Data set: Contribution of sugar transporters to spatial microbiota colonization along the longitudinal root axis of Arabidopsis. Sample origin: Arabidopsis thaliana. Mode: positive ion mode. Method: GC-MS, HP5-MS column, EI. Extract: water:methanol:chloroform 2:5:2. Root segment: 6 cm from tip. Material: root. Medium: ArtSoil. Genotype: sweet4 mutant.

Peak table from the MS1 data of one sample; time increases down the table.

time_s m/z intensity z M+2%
885 128.1 1.2e4 - -
885 265.1 1.1e4 1 16
885 270.1 1.1e4 - -
885 390.2 9.5e3 1 24
885 169.0 9.1e3 - -
885 113.0 8.2e3 - -
885 214.1 7.1e3 - -
885 88.0 6.8e3 - -
885 188.1 6.8e3 - -
885 187.0 6.8e3 - -
885 209.1 6.6e3 - -
885 86.0 6.2e3 - -
885 87.1 6.2e3 - -
885 336.1 6.0e3 1 16
885 248.1 5.6e3 - -
885 85.0 5.2e3 - -
885 290.1 5.1e3 - -
885 359.1 4.9e3 - -
885 155.0 4.6e3 - -
885 342.1 4.5e3 - -
885 346.1 4.5e3 - -
885 70.0 4.3e3 - -
885 257.1 4.3e3 - -
885 316.1 4.2e3 - -
885 196.0 4.2e3 - -
885 271.1 4.1e3 - -
885 61.0 4.1e3 - -
885 241.1 4.0e3 - -
885 286.1 4.0e3 - -
885 350.1 3.6e3 - -
885 171.0 3.5e3 - -
885 254.1 3.4e3 - -
885 140.0 3.2e3 - -
885 112.0 3.1e3 - -
885 107.0 2.8e3 - -
885 420.2 2.7e3 - -
885 258.1 2.5e3 - -
885 184.0 2.5e3 - -
885 347.1 2.4e3 - -
885 98.0 2.4e3 - -
